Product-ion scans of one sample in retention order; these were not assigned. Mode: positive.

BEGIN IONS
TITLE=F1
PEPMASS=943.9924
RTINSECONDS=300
266.0837 9
282.1157 21
327.1653 14
367.0085 4
452.7709 7
469.9521 18
499.9490 15
524.7956 5
578.8818 15
612.9073 10
615.3362 14
623.1470 13
750.0455 20
791.6257 10
827.9992 15
846.2592 12
848.8762 12
881.5235 16
894.8257 14
943.9960 100
END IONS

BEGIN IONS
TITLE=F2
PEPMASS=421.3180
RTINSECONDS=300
131.1140 27
195.0937 19
261.1098 18
273.1400 24
277.1639 35
284.9662 20
292.2126 17
293.1952 23
303.1944 21
306.9900 14
313.1952 8
333.1780 26
339.9242 20
356.8736 18
358.2213 29
376.2627 100
377.2518 52
381.2298 28
401.2291 26
403.2910 27
404.0383 11
405.3028 29
END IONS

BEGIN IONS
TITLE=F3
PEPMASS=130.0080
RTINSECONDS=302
86.0167 25
130.0081 100
END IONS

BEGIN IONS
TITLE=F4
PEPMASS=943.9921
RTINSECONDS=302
234.0098 14
269.1393 14
375.2318 14
417.0544 15
438.8788 19
485.9748 22
503.0094 17
567.1043 17
590.7695 16
591.2433 17
611.0991 9
675.8442 16
682.8572 11
714.3883 13
772.0450 13
790.0001 12
790.6071 10
797.9465 14
816.1929 11
835.4299 10
867.4490 21
882.4731 10
883.1207 18
885.1245 12
885.8002 14
890.1458 20
929.5018 16
943.9834 100
END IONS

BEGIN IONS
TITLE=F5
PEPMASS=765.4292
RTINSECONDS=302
177.0881 62
207.0951 17
236.9088 21
283.1493 75
312.0354 24
313.1632 20
329.1926 17
359.1988 100
360.2026 28
361.1855 13
376.2649 20
378.2174 14
447.9835 13
470.5299 16
485.8417 16
509.0545 21
551.2646 12
581.3002 12
600.9091 13
611.1505 14
623.5179 11
627.3506 12
674.3712 17
680.7493 26
703.4108 20
707.8234 18
707.9505 13
750.9575 12
END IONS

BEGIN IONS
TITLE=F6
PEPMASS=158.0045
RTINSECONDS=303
78.9977 23
86.9733 19
97.0095 17
106.9932 42
116.9757 100
125.0031 23
125.0129 18
133.9701 34
134.9838 23
139.1126 17
END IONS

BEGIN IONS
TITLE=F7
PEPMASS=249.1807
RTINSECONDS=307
86.9735 14
131.9609 11
208.0938 9
211.1838 13
239.7768 3
240.1180 14
249.1835 100
END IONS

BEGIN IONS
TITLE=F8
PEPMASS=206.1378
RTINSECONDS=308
114.0623 21
161.1311 20
188.1292 18
190.9671 14
206.1366 100
END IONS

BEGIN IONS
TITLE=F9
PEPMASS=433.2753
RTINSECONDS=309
111.0472 6
119.0859 99
120.0905 7
130.0608 4
135.0815 32
148.0685 4
159.1170 5
177.0871 22
179.0084 6
207.0995 11
253.1377 5
257.0422 4
281.1385 31
283.1517 13
295.1166 4
359.2090 6
383.0147 4
401.2447 5
415.2133 100
416.2165 21
417.2122 7
END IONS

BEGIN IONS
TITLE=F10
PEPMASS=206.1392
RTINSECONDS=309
76.0759 64
170.1218 100
188.1276 49
194.9841 41
END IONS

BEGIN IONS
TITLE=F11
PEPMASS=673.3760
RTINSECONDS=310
177.0881 64
178.0929 17
207.0987 100
208.1020 11
253.1445 8
283.1518 80
284.1577 14
329.1844 5
359.2065 72
360.2036 9
375.2285 4
377.2173 7
437.1888 5
438.1996 6
658.2910 4
673.3778 32
END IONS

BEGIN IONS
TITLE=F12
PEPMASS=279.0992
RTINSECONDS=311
103.9822 5
183.9778 2
188.0789 9
209.1496 16
210.9876 11
238.9499 9
245.1457 12
255.9854 7
277.1622 9
277.2119 7
279.0955 100
END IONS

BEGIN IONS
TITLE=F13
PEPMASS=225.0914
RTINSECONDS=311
105.0334 42
163.1518 14
165.0670 17
194.0733 15
197.0968 27
197.1389 13
211.0679 19
225.0877 100
END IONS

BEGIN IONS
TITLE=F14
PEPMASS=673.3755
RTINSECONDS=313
159.1218 28
177.0877 36
182.0431 26
195.0278 19
207.1008 64
212.0481 19
283.1510 100
299.1617 20
329.1811 17
359.1777 15
359.2031 22
359.7763 13
377.2080 24
393.1698 14
415.0651 21
416.8705 14
416.9885 19
439.1248 13
471.2392 19
486.3479 17
535.8278 17
575.0620 13
591.7225 14
595.1263 23
609.2223 12
627.0093 19
629.3619 14
673.3762 55
END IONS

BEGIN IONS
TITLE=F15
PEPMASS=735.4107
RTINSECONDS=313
177.0878 48
177.1505 5
183.0933 6
207.0990 99
207.1755 6
208.1033 6
243.0997 5
283.1502 100
284.1588 8
299.1757 7
301.1598 5
313.1579 4
329.1928 34
330.2017 5
359.2000 38
360.2099 7
361.2052 6
377.2124 8
389.9513 4
430.9939 6
485.4106 7
512.7667 4
537.0887 4
673.3683 20
703.3833 37
704.3835 14
705.3904 6
711.0323 4
END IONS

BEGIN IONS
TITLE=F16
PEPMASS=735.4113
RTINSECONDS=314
177.0875 64
207.0976 83
208.0923 7
253.1405 15
283.1502 100
284.1580 12
329.1986 9
330.1922 5
359.2046 78
360.2052 18
377.2163 10
378.2106 8
389.2149 11
673.3816 13
674.3803 10
703.3832 71
704.3857 32
END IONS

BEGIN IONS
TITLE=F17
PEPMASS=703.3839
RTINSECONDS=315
129.0379 8
177.0860 20
185.9957 6
207.0975 100
208.1075 8
253.1438 6
254.1402 6
283.1497 45
284.1492 7
330.8159 9
340.0054 6
359.2012 45
359.2378 8
360.2001 20
361.2209 8
407.2142 6
437.2094 7
480.9547 8
539.2880 7
542.0418 8
608.9862 9
644.0054 10
649.1356 6
673.3264 6
673.3902 10
673.8365 7
675.3600 7
703.3917 20
END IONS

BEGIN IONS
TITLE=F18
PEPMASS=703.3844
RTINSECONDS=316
177.0891 43
204.0624 8
207.1026 48
254.1386 10
282.2863 12
283.1505 100
285.1723 7
313.9987 10
331.9759 12
353.1950 13
359.2152 66
399.9673 13
505.1058 11
541.1981 9
567.3353 10
587.2891 11
609.2372 4
636.0380 7
644.9674 8
645.0035 7
669.1491 7
674.0480 13
677.9721 9
680.8565 11
681.0120 11
686.4361 10
701.0319 16
703.3804 71
END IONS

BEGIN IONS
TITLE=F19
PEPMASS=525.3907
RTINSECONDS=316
154.1563 9
171.1591 23
172.9562 11
242.9530 19
283.1516 26
284.0212 9
293.0639 24
293.1650 19
302.7782 17
321.0077 21
356.2839 4
405.8297 25
409.2589 18
446.9187 18
451.2087 9
474.6841 34
478.4189 32
479.3951 43
480.4070 9
507.1146 23
523.2905 17
525.3861 100
END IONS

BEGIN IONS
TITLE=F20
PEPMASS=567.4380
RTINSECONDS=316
163.0713 12
172.1086 28
207.1034 26
287.1984 11
304.9271 15
318.9603 14
337.1333 12
353.2059 10
372.3536 7
375.3277 6
411.3100 18
415.1588 11
421.2420 9
422.1371 9
452.0691 14
453.2724 5
453.4683 19
460.2455 12
464.9888 22
497.2732 17
499.3634 12
501.9147 14
507.4012 9
508.4151 12
512.8116 10
528.3068 26
543.2622 10
567.4374 100
END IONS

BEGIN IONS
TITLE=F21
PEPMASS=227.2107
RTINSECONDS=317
150.1383 19
167.0160 17
184.2047 100
185.1707 14
185.2075 38
186.9549 8
187.0067 10
200.0977 17
209.1899 15
211.0935 13
END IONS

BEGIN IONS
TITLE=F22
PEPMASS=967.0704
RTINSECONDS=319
157.1108 7
175.9886 7
250.9263 8
281.2157 7
431.9394 5
433.9406 6
436.0905 6
464.0636 6
513.9463 4
565.9355 5
577.8713 6
598.3604 6
680.1995 4
709.5452 5
709.7034 4
764.9795 5
769.9909 5
789.9916 9
830.8536 4
868.8452 5
911.7899 6
922.0105 100
923.0122 25
923.8856 8
924.0023 13
END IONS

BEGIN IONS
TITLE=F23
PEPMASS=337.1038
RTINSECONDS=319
103.0755 11
114.0868 8
201.1632 9
307.9474 8
313.2034 8
317.6553 5
320.2797 7
331.2133 8
335.2167 8
337.1042 100
END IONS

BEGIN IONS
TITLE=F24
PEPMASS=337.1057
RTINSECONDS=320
125.0257 5
135.1218 5
203.0527 4
207.0037 5
209.1169 5
210.1186 3
250.1481 3
253.1819 6
259.1530 4
277.1945 4
278.8794 4
297.8818 7
318.9259 4
319.2304 5
332.2123 5
335.1709 4
335.2117 14
335.2458 6
335.2764 5
337.1026 100
END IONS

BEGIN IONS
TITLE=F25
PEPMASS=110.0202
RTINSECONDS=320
82.9706 54
91.0368 23
96.0121 100
110.0163 31
END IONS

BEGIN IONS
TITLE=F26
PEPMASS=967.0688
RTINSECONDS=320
235.9760 9
263.1933 8
319.9306 7
322.9328 8
340.9257 7
355.2034 5
357.9527 5
393.3056 8
409.2635 11
417.2307 10
426.2469 9
430.0945 6
431.8780 9
477.6581 6
565.9747 6
678.0269 15
678.1705 9
679.0125 6
777.0381 5
872.7161 6
895.3439 4
922.0116 100
923.0192 69
923.2480 4
924.0094 4
935.1913 6
964.5115 7
964.5727 6
END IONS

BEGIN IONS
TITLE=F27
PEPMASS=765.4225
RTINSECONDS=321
177.0857 25
188.0660 20
207.0991 28
207.1448 14
228.8726 15
252.0252 12
270.8730 15
283.1522 100
321.0463 11
337.1398 13
343.1712 12
359.1996 56
360.1974 12
389.2158 14
407.2153 21
422.2586 13
456.1520 12
467.0399 18
537.1371 15
670.8009 11
703.3868 13
703.4397 14
704.4147 11
714.0048 11
715.3581 13
733.4055 26
734.4053 36
738.1186 12
END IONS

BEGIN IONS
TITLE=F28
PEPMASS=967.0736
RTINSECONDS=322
229.9313 5
358.0717 5
383.2270 5
384.8461 7
393.2083 5
400.8788 6
431.9452 7
433.9341 8
451.9536 9
454.9350 5
534.6721 6
565.9524 6
617.0363 4
655.9637 5
672.3319 7
675.9737 5
677.9835 13
698.2398 5
755.7718 6
789.9609 6
821.1793 6
879.7604 5
919.2658 5
922.0109 100
922.9264 5
923.0169 18
924.0079 6
955.0490 5
END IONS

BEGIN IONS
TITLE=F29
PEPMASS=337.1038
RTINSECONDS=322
91.0517 22
193.1435 14
197.1501 19
229.1228 11
275.1914 41
277.0475 12
277.2069 21
279.2374 26
301.9059 21
305.2470 21
313.9677 23
333.1921 25
335.2181 100
335.2917 23
337.1019 58
END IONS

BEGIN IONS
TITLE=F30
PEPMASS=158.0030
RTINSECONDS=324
106.9928 32
116.9747 6
124.9753 34
124.9999 78
158.0037 100
END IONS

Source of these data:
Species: Homo sapiens
Instrument: maXis
Sample: dentition stage: Mixed; method: C18 reverse phase, ESI positive, maXis; clinical group: healthy, caries free; material: saliva; extract: methanol-water (4:1)
Study: Children Saliva
Tags: Saliva Childhood Caries Health
